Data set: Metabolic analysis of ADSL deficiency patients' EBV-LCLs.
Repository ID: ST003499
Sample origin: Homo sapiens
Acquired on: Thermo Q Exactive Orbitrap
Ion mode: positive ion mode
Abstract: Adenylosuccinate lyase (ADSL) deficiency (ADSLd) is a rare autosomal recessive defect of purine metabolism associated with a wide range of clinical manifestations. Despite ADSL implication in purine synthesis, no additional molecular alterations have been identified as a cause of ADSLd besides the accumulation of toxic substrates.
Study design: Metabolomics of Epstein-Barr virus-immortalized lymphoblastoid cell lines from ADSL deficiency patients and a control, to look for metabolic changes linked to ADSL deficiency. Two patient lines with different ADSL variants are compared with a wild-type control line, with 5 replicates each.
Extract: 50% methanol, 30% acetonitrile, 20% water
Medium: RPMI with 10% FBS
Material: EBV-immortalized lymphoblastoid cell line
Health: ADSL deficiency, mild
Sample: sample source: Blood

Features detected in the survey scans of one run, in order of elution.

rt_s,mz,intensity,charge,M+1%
707,401.248,7.4e4,-,-
707,112.076,7.1e4,-,-
708,126.074,1.5e5,-,-
708,274.092,1.3e5,-,-
708,205.108,1.1e5,-,-
708,240.170,8.1e4,-,-
708,147.113,7.9e4,-,-
710,324.059,3.1e5,-,-
710,615.154,2.0e5,-,-
710,228.084,1.5e5,-,-
710,292.103,1.3e5,-,-
711,203.956,1.7e5,-,-
711,89.071,1.5e5,-,-
711,296.918,9.5e4,-,-
711,228.269,8.6e4,-,-
711,201.124,7.3e4,-,-
711,166.065,7.3e4,-,-
712,256.059,1.0e5,-,-
712,223.096,7.2e4,-,-
713,170.129,1.3e5,-,-
713,318.900,1.2e5,-,-
713,212.124,7.6e4,-,-
713,252.928,7.5e4,-,-
715,349.054,2.8e5,-,-
715,268.893,2.3e5,-,-
715,340.883,8.1e4,-,-
716,168.946,4.4e5,-,-
716,274.910,2.3e5,-,-
716,374.857,8.5e4,-,-
717,146.165,6.2e5,-,-
717,234.918,5.0e5,-,-
717,218.125,4.0e5,-,-
717,202.922,3.6e5,-,-
717,99.055,2.9e5,-,-
717,144.928,1.9e5,-,-
717,139.050,1.8e5,-,-
717,187.108,1.7e5,-,-
717,295.150,1.4e5,-,-
717,89.107,1.4e5,-,-
717,137.046,1.2e5,-,-
717,136.950,1.1e5,-,-
717,379.038,1.0e5,-,-
717,348.990,9.9e4,-,-
717,237.170,9.0e4,-,-
717,174.087,8.5e4,-,-
717,96.957,8.2e4,-,-
719,335.074,5.5e5,1,14
719,98.984,3.3e5,-,-
719,111.067,2.4e5,-,-
719,226.068,1.6e5,-,-
719,162.929,1.3e5,-,-
719,72.081,1.2e5,-,-
719,308.886,1.0e5,-,-
719,186.944,9.5e4,-,-
720,232.140,1.5e5,-,-
720,213.123,1.3e5,-,-
720,357.056,9.8e4,-,-
720,169.086,7.6e4,-,-
721,142.026,2.4e5,-,-
721,87.092,1.6e5,-,-
721,160.181,1.6e5,-,-
721,472.001,1.4e5,-,-
721,92.071,8.3e4,-,-
721,151.112,7.4e4,-,-
722,186.912,1.7e5,-,-
722,171.107,1.3e5,-,-
722,226.904,1.2e5,-,-
722,204.923,1.1e5,-,-
722,220.925,1.0e5,-,-
722,239.089,9.7e4,-,-
724,164.930,4.5e5,-,-
724,143.118,2.2e5,-,-
724,178.993,1.2e5,-,-
725,261.121,5.1e5,-,-
725,190.050,1.3e5,-,-
725,118.061,1.1e5,-,-
725,212.080,1.1e5,-,-
725,171.103,8.8e4,-,-
725,268.104,8.5e4,-,-
725,168.069,8.3e4,-,-
725,227.139,8.3e4,-,-
725,128.107,7.6e4,-,-
726,212.085,4.0e5,-,-
726,194.118,3.5e5,-,-
726,240.142,3.2e5,-,-
726,324.059,2.2e5,-,-
726,342.202,1.2e5,-,-
726,204.123,1.2e5,-,-
726,235.154,1.1e5,-,-
726,231.134,9.9e4,-,-
726,181.122,7.9e4,-,-
726,261.144,7.5e4,-,-
727,270.181,1.6e5,-,-
727,149.100,1.4e5,-,-
727,559.158,1.2e5,-,-
727,306.181,8.3e4,-,-
729,450.019,4.7e5,-,-
729,171.076,1.6e5,-,-
729,215.103,1.1e5,-,-
729,506.014,1.0e5,-,-
